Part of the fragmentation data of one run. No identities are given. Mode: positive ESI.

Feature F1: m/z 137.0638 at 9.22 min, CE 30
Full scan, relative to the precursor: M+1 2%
strong (25-100%): 75.0301; 76.0364; 91.0581 | medium (5-25%): 55.0460; 119.0525

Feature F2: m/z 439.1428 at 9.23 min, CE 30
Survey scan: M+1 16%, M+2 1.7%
strong (25-100%): 439.1424 | medium (5-25%): 277.0897

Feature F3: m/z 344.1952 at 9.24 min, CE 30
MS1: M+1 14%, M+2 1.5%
strong (25-100%): 184.0737 | weak (0-5%): 60.0810; 86.0965; 125.0001

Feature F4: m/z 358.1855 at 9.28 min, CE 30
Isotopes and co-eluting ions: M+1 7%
strong (25-100%): 184.0736 | medium (5-25%): 175.1192 | weak (0-5%): 86.0964; 358.1856

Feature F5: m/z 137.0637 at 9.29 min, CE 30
strong (25-100%): 75.0302; 91.0585 | medium (5-25%): 72.9670; 73.9135; 76.0364; 86.1199; 115.8931

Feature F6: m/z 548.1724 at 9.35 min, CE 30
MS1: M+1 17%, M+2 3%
strong (25-100%): 146.9819; 206.0556 | weak (0-5%): 86.0966; 184.0736

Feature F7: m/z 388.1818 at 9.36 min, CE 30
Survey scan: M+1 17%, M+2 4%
strong (25-100%): 214.2236; 214.2483; 236.0030; 388.1838 | medium (5-25%): 133.0865; 157.9736; 181.0709; 229.2796; 348.3080

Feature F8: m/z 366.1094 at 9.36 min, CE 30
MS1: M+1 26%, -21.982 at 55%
strong (25-100%): 366.1093 | weak (0-5%): 365.9999

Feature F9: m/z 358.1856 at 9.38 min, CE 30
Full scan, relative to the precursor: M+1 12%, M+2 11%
strong (25-100%): 184.0736 | medium (5-25%): 175.1193 | weak (0-5%): 86.0965; 125.0001; 358.1852

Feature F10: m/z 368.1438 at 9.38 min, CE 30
strong (25-100%): 104.1072; 105.1106; 184.0737; 185.0772 | medium (5-25%): 368.1460 | weak (0-5%): 60.0809; 86.0966; 87.0998; 124.9998; 198.0897; 199.0928; 220.0015

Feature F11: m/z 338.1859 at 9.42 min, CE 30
strong (25-100%): 102.0548; 175.1190; 214.1739 | medium (5-25%): 57.0281; 78.9683; 158.8125; 164.0739

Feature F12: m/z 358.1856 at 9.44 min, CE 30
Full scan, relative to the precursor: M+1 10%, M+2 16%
strong (25-100%): 184.0736 | medium (5-25%): 175.1193 | weak (0-5%): 86.0966; 125.0001; 358.1850

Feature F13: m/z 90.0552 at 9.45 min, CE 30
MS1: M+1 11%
strong (25-100%): 72.0809

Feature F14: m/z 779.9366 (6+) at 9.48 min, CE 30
strong (25-100%): 621.3158; 677.8579; 678.3589; 734.4012; 734.9016; 757.9100; 758.4109; 878.4822; 878.9808; 966.1952; 966.5294; 966.8635; 967.1994; 1128.5410; 1241.6292; 1467.7931; 1514.8167; 1515.8105

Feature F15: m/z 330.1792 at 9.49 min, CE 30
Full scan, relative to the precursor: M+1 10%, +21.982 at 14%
strong (25-100%): 184.0735 | weak (0-5%): 86.0967; 123.1373; 242.0305; 273.2393; 304.0721

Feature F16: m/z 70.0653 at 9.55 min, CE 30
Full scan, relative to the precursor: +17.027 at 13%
strong (25-100%): 70.0653 | weak (0-5%): 68.0497

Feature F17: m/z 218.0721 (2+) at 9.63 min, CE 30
strong (25-100%): 76.0395; 84.0446; 98.0602; 130.0501; 130.5388; 135.0427; 149.5561; 163.5533; 177.0331; 186.5563; 201.0519; 209.5597; 297.0723 | medium (5-25%): 129.1025; 140.0168; 149.0397; 203.0673; 243.0799

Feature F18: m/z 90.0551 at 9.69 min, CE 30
strong (25-100%): 72.0810 | medium (5-25%): 90.0556

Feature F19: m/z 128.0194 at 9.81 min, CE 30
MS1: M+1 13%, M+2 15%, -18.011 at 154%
strong (25-100%): 58.5988; 98.3372; 110.3216; 112.7812; 118.0351; 119.6196

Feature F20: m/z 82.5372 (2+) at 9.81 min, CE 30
strong (25-100%): 71.0293 | medium (5-25%): 62.0241; 71.5298; 80.0345; 100.0246 | weak (0-5%): 50.5163; 59.5215; 71.8083; 82.5370; 86.0214; 87.8783; 90.6601; 93.4905; 118.0353; 155.8021; 156.4202; 162.5114

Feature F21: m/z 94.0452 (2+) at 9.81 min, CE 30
strong (25-100%): 71.0293; 80.0345 | medium (5-25%): 62.0240; 71.5298 | weak (0-5%): 50.5164; 80.5354; 82.5370; 100.0246

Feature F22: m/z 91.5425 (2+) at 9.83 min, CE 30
strong (25-100%): 60.6009; 72.8147; 80.0708; 89.5512; 123.1469

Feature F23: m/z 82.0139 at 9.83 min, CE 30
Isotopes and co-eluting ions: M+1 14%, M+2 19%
strong (25-100%): 71.0292 | medium (5-25%): 62.0241; 80.0344 | weak (0-5%): 58.9981; 77.0086; 82.0140

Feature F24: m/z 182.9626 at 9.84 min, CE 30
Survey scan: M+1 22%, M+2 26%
strong (25-100%): 134.9989; 153.0095; 162.9939 | medium (5-25%): 116.9884; 144.9833; 172.9783 | weak (0-5%): 86.9929; 98.9778; 105.0035; 108.9642; 126.9726; 154.9677; 181.0043; 182.9621

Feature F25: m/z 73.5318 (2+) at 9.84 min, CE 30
strong (25-100%): 71.0292 | medium (5-25%): 59.5214; 62.0241; 71.5298; 80.0345; 100.0245; 118.0350 | weak (0-5%): 50.5162; 56.0499; 58.9981; 60.0218; 68.5266; 77.0085; 80.5351; 82.0139; 82.5372; 101.0251

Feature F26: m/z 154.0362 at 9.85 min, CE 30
strong (25-100%): 102.0221; 130.0168; 131.0206; 149.0312 | medium (5-25%): 70.9798; 84.0116; 88.9905; 103.0255; 107.0010; 108.0038; 112.0063; 113.0096; 120.0327; 121.0364; 125.0115; 148.0274 | weak (0-5%): 85.0148; 101.0253

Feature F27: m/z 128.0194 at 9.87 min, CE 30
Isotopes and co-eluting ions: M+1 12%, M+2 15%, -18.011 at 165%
strong (25-100%): 70.7228; 78.8254; 93.6083

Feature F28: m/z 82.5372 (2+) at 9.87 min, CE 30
strong (25-100%): 71.0293 | medium (5-25%): 62.0241; 71.5298; 80.0344; 100.0244 | weak (0-5%): 56.7910; 59.5215; 62.8090; 69.2008; 80.5348; 89.7915; 90.3561; 121.1773; 122.0151; 141.1032

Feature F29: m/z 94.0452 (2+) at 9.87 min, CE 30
strong (25-100%): 71.0293; 80.0345 | medium (5-25%): 71.5298 | weak (0-5%): 62.0241; 82.5365; 100.0241; 113.6978; 142.3553; 162.7477

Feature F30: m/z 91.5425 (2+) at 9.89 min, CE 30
strong (25-100%): 53.6217; 65.1157; 69.2934; 73.2041; 102.3166; 113.3708; 147.6721

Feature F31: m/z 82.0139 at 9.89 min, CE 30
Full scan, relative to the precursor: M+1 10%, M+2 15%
strong (25-100%): 71.0293; 80.0345 | weak (0-5%): 58.9981; 62.0241; 77.0085; 82.0139

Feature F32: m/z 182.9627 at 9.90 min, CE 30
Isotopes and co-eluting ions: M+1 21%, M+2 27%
strong (25-100%): 134.9989; 153.0095; 162.9939 | medium (5-25%): 116.9884; 144.9833; 172.9783 | weak (0-5%): 86.9927; 98.9779; 105.0033; 108.9643; 126.9725; 154.9675; 181.0047; 182.9628

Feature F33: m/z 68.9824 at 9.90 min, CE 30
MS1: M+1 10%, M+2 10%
strong (25-100%): 51.7771; 54.8999

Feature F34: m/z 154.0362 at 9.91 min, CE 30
strong (25-100%): 102.0220; 130.0168; 131.0205; 149.0313 | medium (5-25%): 70.9799; 84.0115; 88.9904; 103.0255; 107.0009; 108.0046; 112.0064; 113.0098; 120.0326; 121.0365; 125.0115; 148.0274 | weak (0-5%): 101.0255; 103.0188

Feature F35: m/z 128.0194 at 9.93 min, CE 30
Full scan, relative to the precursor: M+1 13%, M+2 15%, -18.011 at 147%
strong (25-100%): 94.6343; 116.5814

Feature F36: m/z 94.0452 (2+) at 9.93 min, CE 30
strong (25-100%): 71.0292; 80.0344 | medium (5-25%): 71.5298 | weak (0-5%): 62.0241; 67.1924; 80.5346; 100.0244; 123.6911; 128.0947; 130.3648

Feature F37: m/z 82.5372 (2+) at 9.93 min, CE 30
strong (25-100%): 71.0293 | medium (5-25%): 71.5299; 80.0344; 100.0242 | weak (0-5%): 50.1866; 56.0499; 57.4554; 59.5214; 62.0241; 72.9153; 91.3587; 93.2026; 93.6494; 118.0350; 119.7828; 147.7298

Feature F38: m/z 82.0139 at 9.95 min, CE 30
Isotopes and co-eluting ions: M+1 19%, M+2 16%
strong (25-100%): 71.0293; 80.0345 | medium (5-25%): 62.0240 | weak (0-5%): 58.9982; 77.0087; 82.0140

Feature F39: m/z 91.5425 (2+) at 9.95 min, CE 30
strong (25-100%): 53.0653; 149.2043

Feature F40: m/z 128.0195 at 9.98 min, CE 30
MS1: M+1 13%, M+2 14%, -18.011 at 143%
strong (25-100%): 50.9833; 52.9956; 53.4192; 61.8040; 63.3688; 74.8199; 116.0365; 116.6833

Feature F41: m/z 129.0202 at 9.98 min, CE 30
strong (25-100%): 112.1122 | medium (5-25%): 58.0655; 72.0810; 84.0809

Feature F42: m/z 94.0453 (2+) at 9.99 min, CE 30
strong (25-100%): 71.0293; 80.0344 | medium (5-25%): 71.5302 | weak (0-5%): 50.3611; 54.9459; 57.9929; 62.0240; 66.4213; 66.6704; 80.5354; 82.5377; 102.4947; 117.0518; 133.7009; 153.7484

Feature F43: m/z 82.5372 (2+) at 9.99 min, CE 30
strong (25-100%): 71.0293 | medium (5-25%): 71.5299; 80.0344 | weak (0-5%): 50.6881; 55.0549; 62.0243; 80.5350; 100.0246; 100.9862; 121.2939; 151.0375

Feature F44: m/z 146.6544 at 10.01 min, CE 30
strong (25-100%): 72.0810 | medium (5-25%): 73.0845; 112.1120; 129.1387

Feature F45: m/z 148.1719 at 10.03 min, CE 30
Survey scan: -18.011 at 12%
strong (25-100%): 72.0810; 73.0841 | medium (5-25%): 61.9196; 74.0876; 114.1191; 131.1452

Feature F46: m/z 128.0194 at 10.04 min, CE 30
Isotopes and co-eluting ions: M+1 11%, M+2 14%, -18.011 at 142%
strong (25-100%): 66.6205; 78.0658; 79.4072; 82.0651; 85.5713; 99.6198; 112.6398

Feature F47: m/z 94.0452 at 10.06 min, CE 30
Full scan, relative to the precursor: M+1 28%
strong (25-100%): 71.0291 | medium (5-25%): 54.0066; 60.9276; 80.0345

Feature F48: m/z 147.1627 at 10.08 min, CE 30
strong (25-100%): 72.0810; 73.0842; 113.1157 | medium (5-25%): 130.1420 | weak (0-5%): 51.0791; 59.0688; 85.0843

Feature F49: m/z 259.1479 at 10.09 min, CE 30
strong (25-100%): 235.9739 | medium (5-25%): 142.1571; 161.9519; 196.1017

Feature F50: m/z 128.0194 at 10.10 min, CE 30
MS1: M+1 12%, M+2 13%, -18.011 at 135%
strong (25-100%): 60.5660; 61.6430; 82.0652; 89.0624; 119.2994

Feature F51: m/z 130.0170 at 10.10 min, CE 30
strong (25-100%): 84.0446; 113.1157 | medium (5-25%): 85.0842 | weak (0-5%): 57.0703; 58.0657; 73.0842; 74.0967; 84.0809; 95.0489; 100.9272

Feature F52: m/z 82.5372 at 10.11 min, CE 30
strong (25-100%): 56.0499; 71.0292 | medium (5-25%): 55.0546; 80.0343

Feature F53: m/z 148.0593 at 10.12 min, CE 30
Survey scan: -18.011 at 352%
strong (25-100%): 55.0547; 63.0067; 73.0843; 77.0478; 103.0374

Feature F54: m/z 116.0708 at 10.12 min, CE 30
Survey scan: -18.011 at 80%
strong (25-100%): 70.0653; 116.0706

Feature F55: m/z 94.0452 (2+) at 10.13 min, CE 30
strong (25-100%): 66.3568; 71.0291; 104.9731; 120.7381 | medium (5-25%): 51.4796; 53.6464; 59.8415; 60.6293; 73.7211

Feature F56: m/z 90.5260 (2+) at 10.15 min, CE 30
strong (25-100%): 56.9651 | medium (5-25%): 76.5152; 79.0182; 106.9197; 123.0081

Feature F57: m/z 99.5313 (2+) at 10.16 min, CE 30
strong (25-100%): 58.0291; 69.0337

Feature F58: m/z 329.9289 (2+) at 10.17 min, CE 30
strong (25-100%): 232.9284; 250.9386 | medium (5-25%): 84.9601; 186.9229; 204.9336; 214.9185; 219.7236; 222.9429; 233.9319; 251.9413 | weak (0-5%): 60.1340; 75.9911; 158.9287; 162.9307; 176.9391; 333.1746; 380.8960

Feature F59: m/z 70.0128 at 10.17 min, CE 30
strong (25-100%): 56.9652; 67.5101 | medium (5-25%): 58.5049

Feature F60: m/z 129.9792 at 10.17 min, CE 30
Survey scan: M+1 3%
strong (25-100%): 84.9599; 88.9527; 113.1156 | medium (5-25%): 84.0446; 85.0840; 102.9704; 106.9632 | weak (0-5%): 58.0654; 59.0689; 60.9581; 72.0810; 74.0963; 84.0809; 112.1122; 120.9813; 124.9739

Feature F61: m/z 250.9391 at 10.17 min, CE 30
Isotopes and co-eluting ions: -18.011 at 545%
strong (25-100%): 213.0797; 213.1058; 232.9302; 250.9395

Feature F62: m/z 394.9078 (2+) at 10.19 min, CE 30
strong (25-100%): 232.9278; 250.9381 | medium (5-25%): 118.4585; 148.4247; 169.0120; 214.9180; 217.6305; 217.6501; 304.6567; 333.5938; 362.8890; 366.8660; 380.8925; 384.8738

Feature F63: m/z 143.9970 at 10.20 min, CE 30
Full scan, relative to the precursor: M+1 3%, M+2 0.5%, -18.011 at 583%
strong (25-100%): 84.9601; 115.6311; 118.7618

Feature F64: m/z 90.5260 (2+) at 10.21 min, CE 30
strong (25-100%): 56.9651; 67.5100 | medium (5-25%): 52.0870; 54.8588; 68.6961; 70.7173; 72.0807; 79.0180; 117.5045; 168.9696

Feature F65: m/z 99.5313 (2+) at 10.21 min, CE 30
strong (25-100%): 58.0291; 69.0336 | medium (5-25%): 82.0652

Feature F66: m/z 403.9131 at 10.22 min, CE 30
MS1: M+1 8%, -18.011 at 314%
strong (25-100%): 232.9291; 250.9386 | medium (5-25%): 71.0055; 204.9351; 391.1513

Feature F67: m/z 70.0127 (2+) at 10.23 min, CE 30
strong (25-100%): 56.9651; 67.5101 | medium (5-25%): 58.5049; 76.5153 | weak (0-5%): 85.5206

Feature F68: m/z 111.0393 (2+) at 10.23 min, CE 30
strong (25-100%): 75.1702; 87.9936; 101.0256; 106.0045; 119.0360 | medium (5-25%): 62.2441; 73.6023; 78.8998; 105.8381; 130.9678; 133.0953

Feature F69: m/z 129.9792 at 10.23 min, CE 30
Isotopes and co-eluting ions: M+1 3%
strong (25-100%): 84.9598; 88.9527; 113.1156 | medium (5-25%): 60.9580; 84.0445; 85.0844; 102.9704; 106.9633; 124.9743 | weak (0-5%): 58.0655; 59.0688; 84.0811; 112.1120

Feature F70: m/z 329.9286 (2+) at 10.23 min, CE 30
strong (25-100%): 232.9285; 250.9389 | medium (5-25%): 176.9390; 204.9330; 214.9182; 222.9430; 233.9320; 251.9433 | weak (0-5%): 51.1894; 65.0692; 65.9468; 81.2086; 84.9595; 90.9390; 147.9502; 210.1644; 220.8268; 341.7769

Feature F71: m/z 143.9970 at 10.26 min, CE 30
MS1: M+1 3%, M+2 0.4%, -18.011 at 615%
strong (25-100%): 60.8469; 63.9034; 71.4613; 84.9598; 132.7690

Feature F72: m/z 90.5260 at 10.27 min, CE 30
strong (25-100%): 56.9652 | medium (5-25%): 51.4270; 51.7360; 76.5155

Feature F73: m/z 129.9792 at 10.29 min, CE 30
strong (25-100%): 84.0445; 84.9598; 88.9527; 113.1156 | medium (5-25%): 85.0842; 102.9706; 106.9634; 124.9742 | weak (0-5%): 58.0655; 60.9580; 74.0968; 84.0810; 112.1123; 117.1112

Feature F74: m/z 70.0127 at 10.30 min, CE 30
strong (25-100%): 56.9652; 67.5101 | medium (5-25%): 58.5049

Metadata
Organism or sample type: Arabidopsis thaliana
Acquired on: Thermo Q Exactive HF hybrid Orbitrap
This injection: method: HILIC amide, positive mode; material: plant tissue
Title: Arabidopsis Nit1 knockout metabolomics
